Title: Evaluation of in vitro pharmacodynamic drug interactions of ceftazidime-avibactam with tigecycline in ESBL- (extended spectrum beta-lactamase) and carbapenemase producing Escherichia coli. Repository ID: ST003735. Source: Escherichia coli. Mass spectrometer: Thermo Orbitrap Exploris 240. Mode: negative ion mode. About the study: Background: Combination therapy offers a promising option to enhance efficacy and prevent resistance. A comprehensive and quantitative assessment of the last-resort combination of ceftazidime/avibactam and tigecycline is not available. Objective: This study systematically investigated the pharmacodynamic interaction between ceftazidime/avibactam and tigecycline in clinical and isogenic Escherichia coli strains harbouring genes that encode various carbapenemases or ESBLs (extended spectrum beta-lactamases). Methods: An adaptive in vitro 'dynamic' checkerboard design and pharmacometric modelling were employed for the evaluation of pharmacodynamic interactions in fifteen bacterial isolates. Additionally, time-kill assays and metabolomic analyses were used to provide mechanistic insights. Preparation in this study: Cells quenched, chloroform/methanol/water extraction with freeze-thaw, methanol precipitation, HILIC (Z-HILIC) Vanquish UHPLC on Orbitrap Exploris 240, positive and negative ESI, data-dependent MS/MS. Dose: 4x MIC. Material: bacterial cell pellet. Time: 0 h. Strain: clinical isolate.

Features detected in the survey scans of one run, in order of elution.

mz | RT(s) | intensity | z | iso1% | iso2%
76.500 | 95 | 2.1e6 | - | - | -
634.446 | 95 | 2.0e6 | 1 | 35 | 9
209.155 | 95 | 1.7e6 | 1 | 14 | -
145.052 | 95 | 1.4e6 | - | - | -
691.512 | 95 | 1.3e6 | 1 | 29 | -
116.935 | 95 | 1.3e6 | - | - | -
672.455 | 95 | 1.2e6 | 2 | 54 | -
685.463 | 95 | 1.2e6 | 2 | 45 | -
197.082 | 95 | 1.0e6 | - | - | -
194.974 | 95 | 1.0e6 | - | - | -
133.052 | 95 | 9.3e5 | - | - | -
66.010 | 95 | 8.5e5 | - | - | -
131.036 | 95 | 8.0e5 | - | - | -
120.057 | 95 | 7.5e5 | - | - | -
700.490 | 95 | 7.3e5 | 1 | 61 | -
659.448 | 95 | 6.9e5 | 2 | 42 | -
459.206 | 95 | 6.8e5 | - | - | -
130.041 | 95 | 6.7e5 | - | - | -
225.090 | 95 | 6.7e5 | - | - | -
674.476 | 95 | 6.4e5 | 1 | 46 | -
712.492 | 95 | 6.2e5 | 1 | 54 | -
76.611 | 95 | 6.1e5 | - | - | -
147.068 | 95 | 5.5e5 | - | - | -
65.999 | 95 | 5.0e5 | - | - | -
730.503 | 95 | 4.8e5 | 1 | 56 | -
90.010 | 95 | 4.8e5 | - | - | -
130.931 | 95 | 4.7e5 | - | - | -
676.493 | 95 | 4.4e5 | 1 | 41 | -
210.079 | 95 | 4.4e5 | - | - | -
76.499 | 95 | 3.7e5 | - | - | -
169.052 | 95 | 3.7e5 | - | - | -
201.150 | 95 | 3.7e5 | - | - | -
148.052 | 95 | 3.6e5 | - | - | -
671.950 | 95 | 3.4e5 | - | - | -
196.972 | 95 | 3.4e5 | - | - | -
196.063 | 95 | 3.4e5 | - | - | -
183.068 | 95 | 3.2e5 | - | - | -
758.534 | 95 | 3.2e5 | 1 | 47 | -
134.036 | 95 | 3.1e5 | - | - | -
229.145 | 95 | 3.1e5 | - | - | -
136.052 | 95 | 3.0e5 | - | - | -
188.094 | 95 | 2.9e5 | - | - | -
182.048 | 95 | 2.9e5 | - | - | -
257.140 | 95 | 2.8e5 | - | - | -
684.461 | 95 | 2.8e5 | - | - | -
149.945 | 95 | 2.8e5 | - | - | -
648.461 | 95 | 2.6e5 | - | - | -
164.047 | 95 | 2.5e5 | - | - | -
699.980 | 95 | 2.5e5 | - | - | -
223.074 | 95 | 2.5e5 | - | - | -
264.101 | 95 | 2.5e5 | - | - | -
76.276 | 95 | 2.3e5 | - | - | -
183.139 | 95 | 2.2e5 | - | - | -
267.091 | 95 | 2.2e5 | - | - | -
499.237 | 95 | 2.1e5 | - | - | -
156.057 | 95 | 1.9e5 | - | - | -
170.047 | 95 | 1.9e5 | - | - | -
73.385 | 95 | 1.8e5 | - | - | -
214.074 | 95 | 1.8e5 | - | - | -
229.085 | 95 | 1.7e5 | - | - | -
225.150 | 95 | 1.4e5 | - | - | -
172.125 | 95 | 1.3e5 | - | - | -
688.245 | 95 | 1.3e5 | - | - | -
240.101 | 95 | 1.3e5 | - | - | -
201.079 | 95 | 1.3e5 | - | - | -
193.087 | 95 | 1.2e5 | - | - | -
278.116 | 95 | 9.7e4 | - | - | -
200.093 | 95 | 2.1e6 | - | - | -
163.077 | 95 | 1.7e6 | - | - | -
177.092 | 95 | 1.7e6 | - | - | -
173.119 | 95 | 1.5e6 | - | - | -
187.134 | 95 | 1.3e6 | - | - | -
123.902 | 95 | 1.2e6 | - | - | -
169.099 | 95 | 1.2e6 | - | - | -
85.030 | 95 | 1.1e6 | - | - | -
259.109 | 95 | 1.0e6 | - | - | -
181.018 | 95 | 9.9e5 | - | - | -
632.430 | 95 | 9.5e5 | 1 | 34 | -
357.022 | 95 | 9.4e5 | - | - | -
704.488 | 95 | 9.2e5 | 1 | 44 | -
156.103 | 95 | 8.5e5 | - | - | -
266.075 | 95 | 7.8e5 | 1 | 26 | -
351.186 | 95 | 7.6e5 | - | - | -
183.103 | 95 | 7.5e5 | - | - | -
147.947 | 95 | 7.1e5 | - | - | -
207.012 | 95 | 7.1e5 | - | - | -
169.087 | 95 | 6.6e5 | - | - | -
185.119 | 95 | 6.3e5 | - | - | -
251.060 | 95 | 6.1e5 | - | - | -
216.995 | 95 | 6.1e5 | - | - | -
199.109 | 95 | 6.0e5 | - | - | -
227.129 | 95 | 5.8e5 | - | - | -
658.443 | 95 | 5.5e5 | 2 | 63 | -
228.161 | 95 | 5.3e5 | - | - | -
732.519 | 95 | 5.3e5 | 1 | 60 | -
285.182 | 95 | 4.4e5 | - | - | -
125.901 | 95 | 4.2e5 | - | - | -
159.103 | 95 | 4.2e5 | - | - | -
205.087 | 95 | 4.2e5 | - | - | -
187.098 | 95 | 4.0e5 | - | - | -
241.108 | 95 | 3.9e5 | - | - | -
275.140 | 95 | 3.8e5 | - | - | -
205.867 | 95 | 3.4e5 | - | - | -
101.025 | 95 | 3.4e5 | - | - | -
213.114 | 95 | 3.4e5 | - | - | -
125.899 | 95 | 3.0e5 | - | - | -
241.031 | 95 | 2.9e5 | - | - | -
211.098 | 95 | 2.8e5 | - | - | -
199.098 | 95 | 2.6e5 | - | - | -
201.114 | 95 | 2.5e5 | - | - | -
155.072 | 95 | 2.4e5 | - | - | -
215.129 | 95 | 2.3e5 | - | - | -
243.124 | 95 | 2.2e5 | - | - | -
606.415 | 95 | 2.2e5 | - | - | -
185.083 | 95 | 2.0e5 | - | - | -
357.524 | 95 | 1.9e5 | - | - | -
127.077 | 95 | 1.9e5 | - | - | -
379.217 | 95 | 1.9e5 | - | - | -
245.140 | 95 | 1.8e5 | - | - | -
215.093 | 95 | 1.7e5 | - | - | -
180.957 | 95 | 1.5e5 | - | - | -
197.119 | 95 | 1.4e5 | - | - | -
229.109 | 95 | 1.3e5 | - | - | -
243.160 | 95 | 1.2e5 | - | - | -
356.281 | 95 | 8.4e4 | - | - | -
243.172 | 95 | 8.2e4 | - | - | -
223.799 | 96 | 1.3e6 | - | - | -
212.835 | 96 | 1.2e6 | - | - | -
221.801 | 96 | 1.1e6 | - | - | -
214.833 | 96 | 1.0e6 | - | - | -
325.120 | 96 | 8.2e5 | - | - | -
225.796 | 96 | 7.8e5 | - | - | -
157.087 | 96 | 6.7e5 | - | - | -
464.279 | 96 | 6.2e5 | - | - | -
520.305 | 96 | 5.9e5 | 1 | 21 | -
216.831 | 96 | 3.4e5 | - | - | -
494.289 | 96 | 3.2e5 | - | - | -
134.047 | 96 | 2.1e5 | - | - | -
492.274 | 96 | 2.0e5 | - | - | -
71.014 | 96 | 1.8e5 | - | - | -
127.898 | 96 | 1.7e5 | - | - | -
480.311 | 96 | 1.6e5 | - | - | -
136.863 | 96 | 1.4e5 | - | - | -
233.094 | 96 | 4.8e5 | - | - | -
241.084 | 96 | 2.4e5 | - | - | -
204.935 | 96 | 1.6e5 | - | - | -
233.985 | 96 | 1.6e5 | - | - | -
109.041 | 97 | 1.4e6 | - | - | -
132.057 | 97 | 7.5e5 | - | - | -
123.057 | 97 | 3.6e5 | - | - | -
319.130 | 97 | 2.9e5 | - | - | -
146.073 | 97 | 2.1e5 | - | - | -
155.083 | 97 | 1.6e5 | - | - | -
81.046 | 97 | 1.2e5 | - | - | -
153.067 | 97 | 1.2e5 | - | - | -
185.093 | 97 | 1.1e5 | - | - | -
164.083 | 97 | 8.5e4 | - | - | -
714.042 | 98 | 1.4e5 | - | - | -
87.045 | 98 | 5.1e5 | - | - | -
424.248 | 99 | 4.0e5 | 1 | 24 | -
285.113 | 99 | 1.2e5 | - | - | -
196.071 | 99 | 1.6e5 | - | - | -
412.319 | 99 | 1.1e5 | - | - | -
136.863 | 99 | 9.5e4 | - | - | -
112.024 | 100 | 5.0e5 | - | - | -
107.045 | 100 | 2.8e5 | - | - | -
93.035 | 100 | 2.3e5 | - | - | -
163.909 | 100 | 2.1e5 | - | - | -
66.010 | 100 | 2.1e5 | - | - | -
131.037 | 100 | 2.0e5 | - | - | -
163.040 | 101 | 7.4e5 | - | - | -
111.017 | 101 | 1.2e5 | - | - | -
112.017 | 101 | 9.7e4 | - | - | -
415.307 | 101 | 9.4e4 | - | - | -
134.895 | 102 | 5.9e5 | - | - | -
136.892 | 102 | 2.1e5 | - | - | -
255.172 | 102 | 7.9e4 | - | - | -
112.017 | 103 | 5.1e5 | - | - | -
245.029 | 103 | 2.6e5 | - | - | -
208.919 | 103 | 1.4e5 | - | - | -
149.061 | 103 | 1.3e5 | - | - | -
193.023 | 103 | 1.3e5 | - | - | -
61.018 | 103 | 2.2e6 | - | - | -
389.292 | 104 | 1.3e5 | - | - | -
134.895 | 105 | 5.1e5 | - | - | -
180.034 | 105 | 1.8e5 | - | - | -
186.114 | 105 | 1.9e5 | - | - | -
163.084 | 105 | 9.3e4 | - | - | -
253.120 | 105 | 9.3e4 | - | - | -
285.146 | 106 | 4.3e5 | 1 | 13 | -
133.052 | 106 | 1.7e5 | - | - | -
145.087 | 106 | 8.5e4 | - | - | -
60.019 | 106 | 1.1e5 | - | - | -
83.025 | 107 | 2.3e6 | - | - | -
109.041 | 107 | 9.4e5 | 1 | 6 | -
171.068 | 107 | 7.8e5 | - | - | -
91.030 | 107 | 7.1e5 | - | - | -
107.036 | 107 | 6.2e5 | - | - | -
145.052 | 107 | 6.1e5 | - | - | -
132.057 | 107 | 6.0e5 | - | - | -
124.052 | 107 | 5.5e5 | - | - | -
159.068 | 107 | 5.5e5 | - | - | -
157.052 | 107 | 5.2e5 | - | - | -
186.079 | 107 | 5.2e5 | - | - | -
130.041 | 107 | 4.2e5 | - | - | -
92.026 | 107 | 4.0e5 | - | - | -
118.041 | 107 | 3.8e5 | - | - | -
120.057 | 107 | 3.7e5 | - | - | -
133.052 | 107 | 3.5e5 | - | - | -
163.063 | 107 | 3.5e5 | - | - | -
198.079 | 107 | 3.1e5 | - | - | -
131.037 | 107 | 2.9e5 | - | - | -
148.052 | 107 | 2.8e5 | - | - | -
173.084 | 107 | 2.8e5 | - | - | -
213.090 | 107 | 2.6e5 | - | - | -
225.090 | 107 | 2.6e5 | - | - | -
82.030 | 107 | 2.4e5 | - | - | -
189.078 | 107 | 2.3e5 | - | - | -
65.999 | 107 | 2.3e5 | - | - | -
147.068 | 107 | 2.3e5 | - | - | -
150.068 | 107 | 2.3e5 | - | - | -
183.068 | 107 | 2.3e5 | - | - | -
105.046 | 107 | 2.2e5 | - | - | -
136.052 | 107 | 2.2e5 | - | - | -
123.057 | 107 | 2.2e5 | - | - | -
121.052 | 107 | 2.1e5 | - | - | -
110.036 | 107 | 2.1e5 | - | - | -
210.079 | 107 | 1.9e5 | - | - | -
134.036 | 107 | 1.8e5 | - | - | -
200.094 | 107 | 1.8e5 | - | - | -
144.057 | 107 | 1.8e5 | - | - | -
161.084 | 107 | 1.8e5 | - | - | -
194.974 | 107 | 1.8e5 | - | - | -
122.036 | 107 | 1.7e5 | - | - | -
177.078 | 107 | 1.7e5 | - | - | -
185.083 | 107 | 1.6e5 | - | - | -
212.094 | 107 | 1.6e5 | - | - | -
134.073 | 107 | 1.5e5 | - | - | -
138.067 | 107 | 1.5e5 | - | - | -
95.025 | 107 | 1.5e5 | - | - | -
116.026 | 107 | 1.4e5 | - | - | -
96.057 | 107 | 1.2e5 | - | - | -
156.057 | 107 | 1.2e5 | - | - | -
149.047 | 107 | 1.2e5 | - | - | -
202.074 | 107 | 1.2e5 | - | - | -
146.073 | 107 | 1.2e5 | - | - | -
90.010 | 107 | 1.1e5 | - | - | -
81.046 | 107 | 1.0e5 | - | - | -
214.074 | 107 | 1.0e5 | - | - | -
173.047 | 107 | 1.0e5 | - | - | -
104.026 | 107 | 1.0e5 | - | - | -
169.052 | 107 | 9.6e4 | - | - | -
174.079 | 107 | 9.4e4 | - | - | -
165.078 | 107 | 9.3e4 | - | - | -
174.067 | 107 | 9.2e4 | - | - | -
164.047 | 107 | 8.3e4 | - | - | -
158.073 | 107 | 8.3e4 | - | - | -
228.089 | 107 | 8.2e4 | - | - | -
107.038 | 107 | 8.2e4 | - | - | -
158.047 | 107 | 7.9e4 | - | - | -
315.095 | 108 | 8.6e4 | - | - | -
136.863 | 108 | 1.7e5 | - | - | -
155.874 | 108 | 1.2e5 | - | - | -
160.936 | 109 | 9.6e4 | - | - | -
228.205 | 109 | 8.8e4 | - | - | -
233.105 | 110 | 3.6e5 | 1 | 14 | -
271.167 | 110 | 2.6e5 | - | - | -
132.868 | 111 | 7.3e5 | - | - | -
166.051 | 111 | 1.6e5 | - | - | -
171.012 | 112 | 4.8e5 | 1 | 7 | -
65.015 | 113 | 1.2e6 | - | - | -
277.156 | 113 | 2.0e5 | - | - | -
267.092 | 113 | 1.6e5 | - | - | -
131.037 | 113 | 1.5e5 | - | - | -
100.934 | 113 | 8.5e4 | - | - | -
141.017 | 113 | 1.2e6 | - | - | -
203.035 | 113 | 5.0e5 | 1 | 11 | -
202.027 | 113 | 1.3e5 | - | - | -
167.837 | 114 | 6.6e5 | - | - | -
136.863 | 114 | 2.1e5 | - | - | -
214.145 | 114 | 1.1e5 | - | - | -
253.218 | 115 | 1.8e6 | - | - | -
65.015 | 115 | 1.0e6 | - | - | -
186.079 | 115 | 1.8e5 | - | - | -
203.940 | 115 | 1.1e5 | - | - | -
405.236 | 116 | 4.5e5 | 1 | 17 | -
254.221 | 116 | 3.0e5 | - | - | -
342.240 | 117 | 1.3e6 | 1 | 18 | -
378.217 | 117 | 5.2e5 | 1 | 18 | 31
281.249 | 118 | 1.0e6 | - | - | -
134.865 | 118 | 4.8e5 | - | - | -
136.863 | 120 | 2.2e5 | - | - | -
282.252 | 120 | 2.0e5 | - | - | -
338.198 | 120 | 9.0e4 | - | - | -
185.119 | 120 | 1.3e5 | - | - | -
210.932 | 120 | 7.9e4 | - | - | -
66.010 | 121 | 9.4e4 | - | - | -
163.908 | 121 | 9.3e4 | - | - | -
167.837 | 121 | 7.9e5 | - | - | -
173.829 | 122 | 1.1e5 | - | - | -
159.068 | 123 | 1.5e5 | - | - | -
213.090 | 123 | 1.0e5 | - | - | -
61.018 | 124 | 2.2e6 | - | - | -
277.156 | 124 | 2.1e5 | 1 | 20 | -
121.030 | 124 | 1.4e5 | - | - | -
293.055 | 125 | 8.2e4 | - | - | -
65.015 | 125 | 1.3e6 | - | - | -
109.041 | 125 | 4.8e5 | - | - | -
145.052 | 125 | 3.1e5 | - | - | -
132.057 | 125 | 2.6e5 | - | - | -
130.041 | 125 | 2.0e5 | - | - | -
133.052 | 125 | 1.7e5 | - | - | -
120.057 | 125 | 1.7e5 | - | - | -
118.041 | 125 | 1.6e5 | - | - | -
131.037 | 125 | 1.4e5 | - | - | -
148.052 | 125 | 1.3e5 | - | - | -
105.046 | 125 | 1.0e5 | - | - | -
124.052 | 126 | 3.5e5 | - | - | -
107.036 | 126 | 3.2e5 | - | - | -
107.045 | 126 | 2.6e5 | - | - | -
159.068 | 126 | 1.5e5 | - | - | -
163.063 | 126 | 1.4e5 | - | - | -
65.999 | 126 | 1.2e5 | - | - | -
121.052 | 126 | 1.2e5 | - | - | -
147.068 | 126 | 1.2e5 | - | - | -
136.052 | 126 | 1.1e5 | - | - | -
134.036 | 126 | 9.5e4 | - | - | -
150.068 | 126 | 9.2e4 | - | - | -
173.084 | 126 | 9.2e4 | - | - | -
122.036 | 126 | 8.3e4 | - | - | -
134.073 | 126 | 7.9e4 | - | - | -
269.249 | 126 | 1.2e5 | - | - | -
61.018 | 128 | 2.2e6 | - | - | -
167.837 | 128 | 8.1e5 | - | - | -
143.072 | 128 | 3.0e5 | 1 | 8 | -
354.204 | 129 | 3.6e5 | 1 | 17 | -
390.181 | 129 | 3.5e5 | 1 | 17 | -
124.992 | 130 | 5.7e5 | - | - | -
417.200 | 130 | 4.2e5 | 1 | 19 | -
271.130 | 130 | 1.3e5 | - | - | -
171.832 | 131 | 2.8e5 | - | - | -
392.178 | 131 | 1.1e5 | 1 | 22 | -
169.834 | 131 | 6.7e5 | - | - | -
136.863 | 131 | 2.0e5 | - | - | -
208.935 | 131 | 1.6e5 | - | - | -
165.023 | 132 | 1.3e5 | - | - | -
145.052 | 133 | 3.5e5 | - | - | -
96.057 | 133 | 8.8e4 | - | - | -
171.068 | 133 | 2.4e5 | - | - | -
186.079 | 133 | 2.0e5 | - | - | -
157.052 | 133 | 1.6e5 | - | - | -
159.068 | 133 | 1.5e5 | - | - | -
198.079 | 133 | 1.3e5 | - | - | -
213.090 | 133 | 1.0e5 | - | - | -
172.063 | 133 | 9.2e4 | - | - | -
189.079 | 133 | 8.3e4 | - | - | -
210.079 | 133 | 8.0e4 | - | - | -
83.025 | 134 | 1.5e6 | - | - | -
126.953 | 134 | 4.9e5 | - | - | -
263.140 | 135 | 1.6e5 | 1 | 22 | -
686.973 | 135 | 1.3e5 | - | - | -
115.040 | 136 | 7.2e5 | 1 | 6 | -
157.052 | 136 | 1.2e5 | - | - | -
61.018 | 137 | 2.1e6 | - | - | -
189.113 | 137 | 8.6e4 | - | - | -
231.946 | 138 | 1.8e5 | - | - | -
233.944 | 138 | 1.0e5 | - | - | -
121.030 | 138 | 1.9e5 | - | - | -
134.895 | 139 | 3.4e5 | - | - | -
197.043 | 140 | 1.5e5 | - | - | -
375.132 | 140 | 8.8e4 | - | - | -
392.220 | 140 | 8.1e4 | 1 | 30 | -
134.047 | 140 | 2.1e6 | 1 | 5 | -
171.068 | 141 | 2.9e5 | - | - | -
186.079 | 141 | 1.9e5 | - | - | -
172.063 | 141 | 1.1e5 | - | - | -
233.105 | 141 | 1.1e5 | - | - | -
183.068 | 141 | 8.2e4 | - | - | -
237.090 | 141 | 7.9e4 | - | - | -
177.078 | 141 | 7.9e4 | - | - | -
243.172 | 141 | 8.8e5 | 1 | 15 | -
411.109 | 141 | 1.2e5 | - | - | -
397.174 | 141 | 8.9e4 | - | - | -
107.045 | 142 | 1.5e5 | - | - | -
145.052 | 142 | 1.3e5 | - | - | -
334.178 | 142 | 1.1e5 | 1 | 27 | -
255.089 | 142 | 8.3e4 | - | - | -
157.052 | 143 | 1.9e5 | - | - | -
159.068 | 143 | 1.6e5 | - | - | -
198.079 | 143 | 1.3e5 | - | - | -
213.090 | 143 | 1.2e5 | - | - | -
163.908 | 143 | 1.1e5 | - | - | -
225.090 | 143 | 9.3e4 | - | - | -
210.079 | 143 | 8.0e4 | - | - | -
132.868 | 144 | 7.6e5 | - | - | -
131.072 | 144 | 2.5e5 | - | - | -
372.160 | 144 | 1.9e5 | 1 | 20 | -
136.863 | 144 | 1.8e5 | - | - | -
435.156 | 144 | 1.7e5 | 1 | 19 | -
408.137 | 144 | 1.5e5 | 1 | 20 | 36
